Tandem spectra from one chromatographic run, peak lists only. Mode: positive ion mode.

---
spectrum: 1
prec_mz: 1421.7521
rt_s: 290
mass_to_charge: [98.988,196.966,228.053,284.982,294.943,392.924,490.908,543.773,588.876,588.938,681.644,686.839,716.947,784.808,882.817,882.897,980.733,980.774]
I: [14.3,92.9,11.1,19.8,100.0,88.5,55.6,12.0,34.0,8.7,10.1,26.6,8.4,10.9,19.6,8.9,8.7,9.3]

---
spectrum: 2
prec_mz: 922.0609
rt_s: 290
mass_to_charge: [112.050,136.947,196.941,325.107,332.885,333.111,350.904,365.854,430.859,434.158,435.859,436.217,448.855,528.821,532.841,578.254,589.276,790.003]
I: [12.6,12.9,12.8,15.2,50.5,14.4,57.8,13.0,100.0,15.3,33.1,18.3,14.1,21.0,13.8,12.3,12.3,23.1]

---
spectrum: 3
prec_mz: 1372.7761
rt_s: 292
mass_to_charge: [196.960,284.982,285.970,294.937,296.941,392.916,412.753,490.892,492.885,512.893,588.868,590.872,674.980,686.851,688.809,707.699,784.843,882.785]
I: [55.1,4.2,3.2,95.8,5.3,100.0,3.4,69.8,3.9,3.8,37.7,4.0,4.2,29.6,3.6,3.2,12.6,3.6]

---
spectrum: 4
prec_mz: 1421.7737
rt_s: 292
mass_to_charge: [186.992,189.004,196.963,228.026,284.967,294.936,296.969,392.911,392.974,490.852,490.897,578.931,588.865,641.770,686.842,784.796,882.830,980.746]
I: [9.3,5.4,100.0,6.3,7.8,79.1,6.4,42.0,6.3,8.2,30.9,6.4,25.2,8.5,22.7,15.5,7.2,6.7]

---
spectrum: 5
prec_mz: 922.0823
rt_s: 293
mass_to_charge: [136.938,196.979,218.944,270.947,285.898,350.895,351.053,355.898,416.863,430.862,431.889,433.081,433.854,435.854,445.860,528.831,528.890,533.825]
I: [11.4,14.2,11.7,23.2,11.8,76.9,11.4,18.1,26.7,100.0,15.6,14.5,13.9,37.9,16.2,13.0,12.1,13.3]

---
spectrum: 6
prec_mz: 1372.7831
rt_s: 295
mass_to_charge: [98.980,186.991,196.959,284.976,285.005,294.941,368.964,392.913,397.036,409.109,430.839,490.889,588.858,590.860,593.002,686.829,784.803,1085.850]
I: [10.4,5.9,61.0,7.1,6.0,78.7,4.6,100.0,5.2,4.0,4.2,50.1,42.0,4.1,4.6,18.3,13.5,4.3]

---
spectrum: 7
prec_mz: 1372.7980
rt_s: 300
mass_to_charge: [112.977,196.958,284.969,294.943,382.956,392.924,394.882,480.944,490.886,536.789,588.875,617.151,686.865,688.828,784.836,785.065,882.805,980.986]
I: [8.5,66.2,6.1,100.0,5.8,92.5,5.8,9.0,94.7,5.8,42.3,7.2,22.7,5.8,11.7,5.8,9.0,6.1]

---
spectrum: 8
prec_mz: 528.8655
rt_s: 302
mass_to_charge: [120.963,137.002,190.960,234.906,234.938,250.150,252.921,252.968,254.916,270.927,272.969,288.942,332.881,332.909,350.860,350.903,415.170,454.263]
I: [5.9,6.4,18.1,29.8,7.7,8.2,32.5,5.7,6.4,100.0,6.4,17.4,6.3,6.4,11.8,35.4,6.2,7.1]

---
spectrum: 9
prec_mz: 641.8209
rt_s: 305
mass_to_charge: [247.880,252.875,252.911,267.884,268.891,270.878,285.892,286.898,288.904,347.845,347.936,348.863,350.849,363.865,365.859,366.876,368.867,445.824]
I: [6.6,9.0,6.0,17.0,19.8,6.4,22.7,9.1,15.1,41.9,6.5,13.1,11.1,7.8,100.0,8.6,22.9,28.7]

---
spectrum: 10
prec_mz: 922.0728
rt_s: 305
mass_to_charge: [142.943,234.901,234.925,241.080,325.120,332.885,337.889,342.941,350.890,430.862,432.861,433.864,434.846,435.856,435.891,724.846,748.269,789.997]
I: [14.3,14.3,17.2,12.8,19.9,20.9,23.4,12.4,62.2,100.0,14.5,19.3,10.5,40.1,25.9,14.6,10.8,15.9]

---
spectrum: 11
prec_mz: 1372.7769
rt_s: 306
mass_to_charge: [98.979,187.003,196.963,197.963,284.976,294.936,295.015,392.916,405.186,490.889,490.982,588.874,589.968,590.890,628.021,686.837,784.802,979.335]
I: [17.7,10.2,53.5,5.5,10.3,96.6,6.4,100.0,4.9,71.5,7.1,55.6,6.0,7.5,5.4,18.9,16.2,5.6]

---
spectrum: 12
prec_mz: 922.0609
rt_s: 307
mass_to_charge: [236.922,239.107,252.917,261.043,325.118,332.888,337.892,350.902,416.848,416.879,430.863,432.857,435.862,448.855,528.844,533.840,534.819,677.202]
I: [8.2,10.3,10.3,7.6,19.3,26.9,8.4,52.3,8.1,8.1,100.0,8.1,26.1,7.3,18.5,14.5,7.3,12.1]

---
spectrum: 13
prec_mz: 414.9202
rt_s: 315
mass_to_charge: [120.966,129.125,138.974,149.059,150.070,218.948,224.083,254.950,256.939,300.887,318.888,336.900]
I: [100.0,3.2,11.7,10.1,3.4,11.0,3.1,6.6,7.3,4.4,4.2,5.1]

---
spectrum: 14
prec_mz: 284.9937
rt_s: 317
mass_to_charge: [98.987,99.028,140.996,159.007,185.095,185.120,186.998,188.925,205.925,231.868,233.884,267.906,283.254]
I: [87.1,4.2,100.0,7.7,10.9,3.6,23.0,8.9,6.4,3.6,4.1,5.3,4.2]

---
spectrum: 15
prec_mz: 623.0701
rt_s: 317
mass_to_charge: [269.939,287.949,289.945,329.960,331.957,351.963,353.960,393.974,413.979,415.974,455.991,457.990,475.996,477.993,478.991,540.010,541.012,558.019]
I: [6.0,5.5,9.2,5.8,13.5,13.0,6.2,27.1,17.4,14.9,22.0,7.9,23.9,42.3,6.3,100.0,12.0,35.3]

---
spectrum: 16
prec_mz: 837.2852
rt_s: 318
mass_to_charge: [261.039,289.083,325.115,326.116,345.205,347.035,365.861,365.887,443.824,445.841,447.936,448.788,448.868,449.840,488.193,543.806,543.823,585.175]
I: [24.8,9.1,22.9,17.3,7.6,14.1,8.3,9.9,15.6,100.0,7.4,12.2,15.9,12.7,10.4,11.2,12.1,10.1]

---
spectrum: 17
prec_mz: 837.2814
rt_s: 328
mass_to_charge: [145.051,163.060,196.962,219.129,261.035,262.040,325.117,326.111,333.170,347.033,365.870,404.177,443.859,445.821,487.156,542.113,543.797,623.030]
I: [9.7,21.3,7.2,7.0,43.1,6.4,45.5,15.2,5.8,9.3,11.0,6.4,9.9,100.0,13.5,8.0,8.2,5.7]

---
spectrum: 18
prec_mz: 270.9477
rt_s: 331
mass_to_charge: [98.978,118.067,118.920,127.134,136.931,141.067,154.942,172.954,173.001,190.961,191.237,207.205,208.977,216.905,234.910,252.919,254.062,268.890]
I: [6.5,7.6,9.6,7.1,61.9,8.5,20.5,25.1,9.7,100.0,7.0,7.6,11.0,11.5,16.3,21.0,7.6,12.4]

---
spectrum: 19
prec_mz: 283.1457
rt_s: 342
mass_to_charge: [98.986,116.073,136.068,137.082,140.993,141.052,147.047,159.005,165.054,186.927,187.000,188.924,205.927,206.944,216.917,225.088,256.943,267.876]
I: [32.6,9.1,16.4,9.3,100.0,8.9,8.6,18.1,21.0,17.0,14.5,76.1,23.3,17.3,15.4,8.8,12.4,11.5]

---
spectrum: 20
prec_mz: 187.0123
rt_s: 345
mass_to_charge: [98.984,107.074,121.075,122.985,131.936,132.967,140.071,140.995,153.012,154.946]
I: [100.0,5.5,8.0,24.5,6.3,5.5,7.4,22.5,6.6,6.9]

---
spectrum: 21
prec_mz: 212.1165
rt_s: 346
mass_to_charge: [125.069,126.067,130.925,134.065,138.114,152.065,153.072,154.070,158.932,166.944,170.070,172.911,172.953,184.956,185.060,187.938,194.948,195.078]
I: [100.0,7.4,6.6,8.5,6.7,9.1,5.5,9.9,9.9,12.9,5.3,7.3,6.5,8.3,6.8,11.6,9.9,57.8]

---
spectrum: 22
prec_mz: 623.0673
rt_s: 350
mass_to_charge: [289.943,291.935,331.954,333.947,351.956,353.957,393.969,395.967,413.976,415.968,455.986,457.984,475.993,477.988,478.986,540.004,541.010,558.014]
I: [7.7,5.3,11.6,5.4,9.8,5.1,22.8,6.2,16.1,14.5,23.0,7.0,22.6,43.2,6.0,100.0,12.0,32.2]

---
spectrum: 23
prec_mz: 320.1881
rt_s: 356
mass_to_charge: [125.045,137.074,153.065,155.083,165.992,169.040,171.019,188.112,189.016,190.923,214.073,216.098,233.132,245.958,261.124,262.129,303.152,304.149]
I: [9.2,7.5,6.7,10.8,6.7,7.2,10.5,13.1,6.7,8.2,6.9,7.2,42.2,9.8,100.0,27.0,7.5,7.7]

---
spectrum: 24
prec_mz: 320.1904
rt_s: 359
mass_to_charge: [98.057,107.046,127.086,134.057,135.066,136.074,146.061,155.082,171.032,188.108,190.101,191.084,216.101,233.131,234.132,261.129,262.125,303.152]
I: [11.2,6.6,5.1,8.2,4.9,10.3,9.5,11.0,9.6,6.8,4.4,5.4,20.3,36.7,7.5,100.0,25.1,6.2]

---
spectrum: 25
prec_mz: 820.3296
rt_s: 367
mass_to_charge: [132.117,145.055,157.135,163.061,203.097,203.145,208.980,268.111,290.087,322.176,325.069,325.115,326.121,487.184,488.189,622.030,649.227,793.954]
I: [5.5,17.4,12.8,23.9,5.1,16.3,5.5,8.4,8.7,5.7,7.8,100.0,7.9,17.5,5.2,43.6,7.0,5.1]

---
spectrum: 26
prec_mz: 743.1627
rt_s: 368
mass_to_charge: [103.050,105.070,122.092,127.038,225.011,243.021,452.001,478.006,539.996,622.033,623.049,624.014]
I: [3.3,11.8,10.5,7.2,4.1,3.4,4.1,3.6,4.8,100.0,16.7,4.9]

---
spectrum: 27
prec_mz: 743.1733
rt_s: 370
mass_to_charge: [105.070,122.098,127.042,243.025,405.076,540.005,622.030,623.039]
I: [17.3,7.4,4.6,4.4,3.4,3.5,100.0,18.8]

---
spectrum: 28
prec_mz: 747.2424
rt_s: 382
mass_to_charge: [98.987,106.076,109.019,127.037,128.108,145.050,171.000,207.010,225.014,226.002,243.028,244.029,352.055,405.071,530.969,622.016,622.063,623.019]
I: [7.6,7.0,8.3,60.2,6.2,11.1,6.6,12.1,100.0,8.7,53.4,6.9,6.0,25.5,7.1,30.4,14.7,17.3]

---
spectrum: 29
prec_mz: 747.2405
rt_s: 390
mass_to_charge: [98.985,109.031,127.038,163.059,171.008,207.003,208.978,225.016,226.016,243.025,244.029,261.031,325.111,405.078,406.090,410.942,622.044,623.017]
I: [8.8,3.4,63.4,4.6,5.9,13.9,3.6,100.0,5.4,62.8,5.1,4.9,4.2,27.0,5.5,3.5,6.0,5.0]

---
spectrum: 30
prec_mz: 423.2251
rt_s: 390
mass_to_charge: [96.047,135.081,136.066,140.069,164.107,196.131,202.074,212.130,216.091,226.075,230.138,248.145,274.093,293.143,339.159,340.159,387.182,405.188]
I: [9.5,12.5,20.8,9.2,44.3,16.9,9.4,22.1,9.4,13.0,69.9,10.8,12.3,10.8,100.0,13.2,29.0,12.7]

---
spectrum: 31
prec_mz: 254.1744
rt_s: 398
mass_to_charge: [98.061,125.069,155.080,167.118,194.127,195.112,196.116]
I: [14.2,15.0,19.9,22.2,6.9,100.0,16.1]

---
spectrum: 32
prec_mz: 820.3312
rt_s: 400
mass_to_charge: [127.037,142.053,145.049,163.063,165.065,208.983,271.070,290.131,325.111,487.168,489.166,494.055,511.190,572.194,595.578,614.997,623.694,649.207]
I: [6.8,5.7,41.1,26.0,6.2,8.7,5.7,4.8,100.0,20.0,6.4,4.9,4.5,5.3,7.5,5.3,4.4,7.7]

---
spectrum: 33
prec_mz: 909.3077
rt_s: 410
mass_to_charge: [126.058,127.038,163.059,175.025,225.014,225.031,226.019,243.026,325.111,342.138,405.078,406.077,564.029,567.130,622.031,645.177,758.745,791.912]
I: [9.8,12.5,12.8,9.0,11.5,16.4,9.5,43.3,18.0,11.5,100.0,8.1,7.4,15.6,9.3,7.9,7.8,8.3]

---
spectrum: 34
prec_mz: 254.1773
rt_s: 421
mass_to_charge: [125.072,126.071,136.061,137.068,167.118,195.114,196.115]
I: [13.2,3.0,11.3,5.4,19.0,100.0,16.1]

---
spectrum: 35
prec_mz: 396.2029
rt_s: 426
mass_to_charge: [103.051,120.081,121.083,132.057,149.064,156.077,166.086,208.984,213.088]
I: [3.6,100.0,10.6,3.6,8.5,4.5,32.1,5.0,5.1]

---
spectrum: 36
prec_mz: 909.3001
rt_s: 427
mass_to_charge: [98.985,109.028,120.076,127.039,163.062,166.096,171.006,207.004,225.017,243.028,261.039,325.118,405.079,406.081,567.124,568.141,622.025,729.182]
I: [6.9,6.1,5.1,30.0,6.2,6.6,6.1,6.3,86.5,48.1,10.2,7.2,100.0,11.6,7.4,4.2,5.2,8.2]

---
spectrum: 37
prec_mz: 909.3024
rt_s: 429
mass_to_charge: [98.984,120.090,127.042,145.050,166.089,171.011,207.008,225.014,226.016,243.026,244.023,261.032,325.111,405.080,406.079,487.164,567.138,585.149]
I: [10.4,6.7,36.6,5.5,14.0,4.5,15.1,78.0,8.7,89.3,4.6,4.4,12.0,100.0,19.5,4.4,10.8,6.0]

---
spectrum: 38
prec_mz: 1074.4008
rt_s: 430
mass_to_charge: [98.982,120.083,127.037,166.087,225.018,243.029,325.110,405.080,406.092,423.099,487.170,567.124,568.133,585.143,627.069,729.176,730.208,909.263]
I: [6.6,9.7,13.0,21.3,33.9,43.8,9.6,100.0,15.1,5.2,6.0,32.9,9.6,7.8,5.6,8.2,5.4,6.5]

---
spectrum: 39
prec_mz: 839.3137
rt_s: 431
mass_to_charge: [116.069,120.078,127.042,166.085,188.062,215.139,216.145,310.055,325.113,378.936,410.934,418.939,456.047,477.011,513.987,570.496,622.023,758.236]
I: [43.0,6.3,5.6,5.8,6.9,100.0,22.3,6.3,7.8,6.9,8.5,6.6,7.3,5.4,6.3,5.1,5.3,6.3]

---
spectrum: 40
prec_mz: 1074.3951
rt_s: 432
mass_to_charge: [98.983,127.041,166.088,225.015,226.016,243.028,294.122,325.108,405.082,406.086,408.078,508.921,567.133,568.177,569.136,729.193,747.170,808.577]
I: [5.8,17.0,18.1,65.8,6.3,49.5,6.4,20.8,100.0,21.5,6.0,7.0,26.6,6.3,6.0,14.4,8.7,7.5]

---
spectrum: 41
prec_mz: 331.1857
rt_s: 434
mass_to_charge: [120.024,120.081,121.086,127.086,131.049,149.060,155.087,158.058,166.087,210.089,302.179]
I: [3.5,100.0,12.7,9.5,9.2,11.5,5.0,3.4,20.5,3.6,3.8]

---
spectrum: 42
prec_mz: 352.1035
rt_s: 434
mass_to_charge: [101.107,103.053,120.080,121.087,131.047,136.075,166.085,167.098,221.128,228.913,244.932,245.931,246.914,247.139,264.926,265.942,267.123,269.028]
I: [6.9,7.2,100.0,14.0,7.8,7.6,38.7,7.0,9.0,11.4,8.9,7.4,17.4,7.0,11.4,6.6,6.4,6.8]

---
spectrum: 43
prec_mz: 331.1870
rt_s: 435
mass_to_charge: [103.056,120.080,121.090,123.121,127.085,130.080,131.044,145.072,149.059,155.077,164.997,166.083,167.079,169.134,181.165,197.051,255.153,284.998]
I: [11.2,100.0,8.6,9.8,8.2,5.5,5.9,6.8,29.0,21.5,7.0,49.0,7.0,5.6,6.1,5.8,9.3,5.7]

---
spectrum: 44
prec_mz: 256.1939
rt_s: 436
mass_to_charge: [98.061,106.062,152.110,160.070,167.116,169.065,169.133,170.139,188.921,194.106,194.127,195.112,196.116,197.127,198.132,203.911,211.158,239.164]
I: [15.1,7.3,7.6,6.1,24.5,6.1,21.9,10.8,6.6,7.1,5.9,33.5,20.8,100.0,26.5,5.6,5.3,6.1]

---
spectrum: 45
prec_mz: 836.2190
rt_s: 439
mass_to_charge: [116.072,145.052,150.059,215.141,216.145,325.110,329.018,341.114,344.100,353.092,426.159,434.101,464.155,496.726,503.780,515.159,615.994,762.849]
I: [29.9,7.7,3.8,100.0,11.0,9.7,4.5,6.0,6.0,4.1,4.2,4.0,3.9,4.2,5.2,5.5,3.9,4.4]

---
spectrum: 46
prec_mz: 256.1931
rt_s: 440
mass_to_charge: [98.072,112.080,127.086,152.107,153.105,167.116,168.073,168.146,169.135,194.124,195.113,196.114,196.151,197.127,198.135,211.162,239.162,241.146]
I: [7.6,7.0,9.2,35.0,8.8,6.7,7.1,9.2,65.2,9.4,58.7,16.6,11.7,100.0,18.0,9.2,7.5,6.8]

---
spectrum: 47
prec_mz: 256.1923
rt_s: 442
mass_to_charge: [99.046,99.064,105.068,127.086,148.076,152.108,153.119,167.114,169.107,169.134,195.112,196.110,197.088,197.127,198.128,211.149,212.921,214.102]
I: [6.8,7.9,8.1,5.7,5.9,9.6,5.8,11.7,7.0,34.5,18.5,17.4,5.9,100.0,16.6,8.1,7.2,6.5]

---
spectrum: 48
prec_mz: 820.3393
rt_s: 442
mass_to_charge: [127.032,145.051,163.061,166.089,202.076,271.081,289.087,325.114,326.123,442.896,473.147,487.171,488.175,508.979,512.727,649.226,650.219,811.274]
I: [5.1,21.1,38.8,6.7,4.0,5.4,7.4,100.0,6.6,4.3,3.8,22.5,7.6,4.3,4.0,9.5,5.0,6.0]

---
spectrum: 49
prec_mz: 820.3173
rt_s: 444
mass_to_charge: [127.043,145.050,163.064,166.085,289.102,325.112,326.116,342.162,404.015,425.899,487.150,488.165,519.274,560.763,585.530,649.221,650.224,811.304]
I: [10.0,37.5,40.0,5.7,6.7,100.0,19.9,6.8,6.5,6.1,17.1,16.9,6.8,7.0,5.5,36.7,7.3,6.2]

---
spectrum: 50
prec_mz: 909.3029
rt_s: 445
mass_to_charge: [98.984,127.039,145.052,163.062,171.006,207.003,225.016,226.022,243.028,244.032,261.037,325.112,342.141,405.079,406.089,567.135]
I: [4.1,17.1,6.0,3.7,4.1,10.3,92.1,11.5,100.0,5.3,4.7,9.3,3.3,87.8,12.9,20.8]

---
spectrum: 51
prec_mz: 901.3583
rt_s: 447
mass_to_charge: [127.040,145.050,146.055,147.052,163.060,164.072,166.087,289.089,325.111,326.115,388.176,487.163,488.173,569.195,649.237,650.224,740.627,790.222]
I: [6.7,32.3,7.5,7.3,34.3,6.7,17.8,10.9,100.0,24.1,7.1,36.1,6.8,6.8,26.6,15.8,8.2,6.8]

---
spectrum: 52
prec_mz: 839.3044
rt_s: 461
mass_to_charge: [116.067,185.037,203.047,203.103,215.139,216.143,219.145,273.071,325.114,342.144,344.171,457.870,487.171,622.034,644.030,677.688,691.965,726.380]
I: [24.5,9.6,14.0,8.0,100.0,7.4,12.8,8.6,19.3,6.9,10.2,7.7,15.0,11.0,8.6,9.4,10.0,6.9]

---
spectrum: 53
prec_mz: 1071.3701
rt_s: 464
mass_to_charge: [127.039,130.083,138.061,163.051,225.016,243.026,243.105,303.141,325.111,387.148,405.080,406.084,567.139,568.123,729.170,730.186,731.313,865.138]
I: [12.9,5.1,4.4,4.7,39.2,70.4,4.4,4.8,8.4,4.4,100.0,8.3,21.1,12.6,8.7,5.4,4.4,4.4]

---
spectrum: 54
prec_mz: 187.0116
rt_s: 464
mass_to_charge: [98.060,98.984,102.920,115.084,116.993,134.965,140.995,150.953,152.952,166.958]
I: [7.6,100.0,6.2,5.8,13.5,6.1,18.2,5.3,5.6,7.6]

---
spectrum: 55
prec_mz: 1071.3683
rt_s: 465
mass_to_charge: [98.987,127.041,225.016,243.029,244.025,261.037,325.114,387.063,405.079,406.084,487.158,567.132,568.135,729.188,730.194,891.240,892.234,1053.255]
I: [6.9,14.7,61.2,54.5,7.3,9.4,7.8,4.4,100.0,22.9,4.5,40.3,5.6,9.4,4.5,4.2,6.2,5.9]

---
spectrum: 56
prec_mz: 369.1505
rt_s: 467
mass_to_charge: [127.038,130.090,131.094,136.076,152.073,178.047,195.083,196.060,197.062,198.069,206.923,229.107,242.955,268.174,279.891,280.121,295.103,325.142]
I: [5.4,24.2,5.4,7.5,11.7,10.5,5.6,100.0,11.0,9.0,6.0,5.1,5.3,5.3,6.4,24.0,6.9,17.1]

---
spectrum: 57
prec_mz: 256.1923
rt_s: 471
mass_to_charge: [98.061,116.067,124.114,127.085,152.106,165.083,165.140,168.151,169.134,190.082,197.130,197.185,198.135,199.135,208.089,221.136,254.064,254.099]
I: [9.3,3.9,15.9,7.6,23.7,8.8,4.9,4.6,59.5,4.7,100.0,4.1,14.8,4.5,6.0,5.6,3.9,9.3]

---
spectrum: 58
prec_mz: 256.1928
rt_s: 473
mass_to_charge: [98.061,124.109,125.022,126.074,127.091,142.083,151.122,152.104,165.067,167.071,169.134,170.135,197.127,197.180,198.134,208.096,209.096,240.140]
I: [29.8,9.8,3.2,3.4,9.1,5.0,7.0,15.6,4.9,3.7,34.8,4.1,100.0,3.7,19.7,12.5,3.6,3.4]

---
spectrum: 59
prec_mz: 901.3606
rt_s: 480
mass_to_charge: [127.034,145.050,163.058,164.065,170.047,310.199,325.115,326.123,327.112,387.143,487.174,488.161,523.779,582.958,649.224,670.673,811.254,813.296]
I: [5.1,32.9,34.5,5.9,4.1,4.0,100.0,10.6,4.8,4.1,18.9,4.7,5.1,4.7,12.1,4.4,4.0,5.1]

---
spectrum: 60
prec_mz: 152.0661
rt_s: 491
mass_to_charge: [109.052,110.035,128.045,129.050,134.046,135.029,136.028]
I: [7.0,59.4,22.8,5.4,5.0,100.0,6.9]

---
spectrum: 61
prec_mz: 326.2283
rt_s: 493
mass_to_charge: [116.070,120.081,132.081,166.087,178.087,183.148,211.146,213.123,214.127,246.113,264.123,292.116,310.128]
I: [16.9,8.9,12.0,3.2,3.4,3.9,4.2,100.0,13.9,5.1,24.3,10.3,11.7]

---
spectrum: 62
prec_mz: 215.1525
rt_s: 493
mass_to_charge: [98.059,100.074,110.067,125.071,126.074,133.076,153.062,158.080,159.088,170.058,173.108,174.103,175.103,181.076,183.081,195.080,196.085,198.100]
I: [3.6,5.2,4.8,100.0,13.2,9.3,4.6,9.6,5.3,4.6,32.5,7.3,4.4,5.0,7.4,21.7,3.7,13.4]

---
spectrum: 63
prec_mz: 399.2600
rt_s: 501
mass_to_charge: [115.087,116.069,132.101,140.080,154.062,175.120,181.098,206.094,208.112,209.092,223.118,240.147,251.113,268.140,269.123,271.178,286.151,287.153]
I: [7.7,7.0,6.5,6.0,6.3,7.1,12.7,6.1,5.8,34.9,5.9,11.6,10.1,10.5,8.9,9.5,100.0,17.1]

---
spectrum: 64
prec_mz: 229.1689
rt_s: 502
mass_to_charge: [100.108,116.072,117.072,121.080,123.054,125.072,126.074,133.079,137.107,149.071,153.102,181.097,182.102,183.113,184.959,185.067,209.087,210.097]
I: [6.1,97.4,13.4,5.1,6.3,19.2,11.0,5.2,32.1,6.2,12.0,100.0,28.5,5.3,5.4,15.0,10.9,6.9]

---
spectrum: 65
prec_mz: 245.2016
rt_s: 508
mass_to_charge: [103.057,130.066,132.043,138.059,151.125,158.060,158.104,159.018,160.073,175.080,176.073,181.095,197.140,199.088,199.145,201.104,205.072,212.080]
I: [10.8,37.2,7.2,9.2,6.5,100.0,7.5,7.4,9.9,6.8,12.9,23.8,6.7,11.5,6.6,30.1,8.4,6.9]

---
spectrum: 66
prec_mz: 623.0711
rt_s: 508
mass_to_charge: [287.947,289.945,290.927,291.938,331.954,351.960,393.973,413.978,415.972,455.988,457.988,475.993,477.989,478.996,540.007,541.009,558.018,559.016]
I: [8.2,6.9,5.4,7.3,12.8,12.5,22.7,18.9,12.3,22.4,6.9,25.0,45.1,5.8,100.0,17.0,38.8,5.8]

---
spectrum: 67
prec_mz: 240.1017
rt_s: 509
mass_to_charge: [131.073,151.062,152.071,165.077,176.070,178.083,194.081,195.085,204.065]
I: [8.3,52.6,31.4,3.3,12.3,4.8,100.0,13.8,25.5]

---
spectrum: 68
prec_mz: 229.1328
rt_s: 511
mass_to_charge: [96.078,113.035,113.105,115.042,116.071,117.074,138.090,141.101,142.095,155.119,166.084,169.100,183.113,184.090,184.113,211.108,227.104,229.134]
I: [7.9,15.4,30.9,8.6,28.6,6.4,32.7,56.4,9.2,9.3,15.7,12.7,100.0,7.8,7.7,31.0,6.5,6.3]

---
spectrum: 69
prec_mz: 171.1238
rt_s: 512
mass_to_charge: [98.097,113.032,115.054,118.067,126.089,128.058,141.055,142.066,168.068,169.042,169.076]
I: [12.7,4.2,15.0,3.7,5.5,6.8,3.8,8.7,13.4,3.8,100.0]

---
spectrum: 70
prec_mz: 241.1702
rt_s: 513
mass_to_charge: [96.047,129.064,132.078,141.099,144.081,151.064,151.118,152.074,169.132,176.072,178.087,181.077,182.081,194.080,194.129,197.129,204.065,225.123]
I: [7.0,16.9,11.4,6.4,6.1,9.7,5.9,6.5,6.0,9.6,7.7,21.0,9.3,51.0,6.5,100.0,11.5,10.7]

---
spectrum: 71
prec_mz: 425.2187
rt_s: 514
mass_to_charge: [116.069,120.080,128.073,136.073,141.105,153.103,162.091,188.073,198.093,213.123,246.111,263.133,264.126,265.128,341.150,342.154,371.170,389.168]
I: [30.8,31.5,15.0,13.5,11.8,17.7,12.2,42.8,19.4,16.9,19.9,13.4,100.0,22.1,72.5,16.2,11.9,47.5]

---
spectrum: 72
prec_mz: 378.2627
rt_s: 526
mass_to_charge: [120.081,121.085,134.073,159.092,166.084,172.117,183.151,185.165,201.121,217.083,217.135,219.144,229.156,230.159,233.168,245.133,263.135,265.156]
I: [90.3,8.7,7.6,8.5,10.9,8.7,12.2,47.4,12.7,10.0,11.4,12.1,100.0,13.3,11.5,7.7,12.2,9.3]

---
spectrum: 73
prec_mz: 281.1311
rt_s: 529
mass_to_charge: [100.078,103.054,120.080,121.083,130.062,131.046,146.095,149.060,162.057,166.092,169.098,202.087,218.087,219.057,220.090,235.108,244.062,262.100]
I: [6.7,13.1,100.0,24.0,4.0,6.7,4.9,7.2,5.7,3.9,6.5,9.3,4.5,4.5,4.2,8.2,4.4,8.3]

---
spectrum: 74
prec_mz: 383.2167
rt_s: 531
mass_to_charge: [120.078,127.090,136.074,154.073,155.083,165.021,169.132,171.075,173.091,181.097,185.128,197.128,198.133,209.096,212.104,215.140,227.140,266.111]
I: [4.8,4.8,5.0,4.8,6.2,6.8,25.4,4.9,6.0,9.0,6.0,100.0,13.4,7.6,5.0,23.2,10.4,16.6]

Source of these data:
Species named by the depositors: Colostethus panamansis
Mass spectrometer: maXis
This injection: setting: ventral skin; medium: R2A broth; extract: ethyl acetate
Dataset: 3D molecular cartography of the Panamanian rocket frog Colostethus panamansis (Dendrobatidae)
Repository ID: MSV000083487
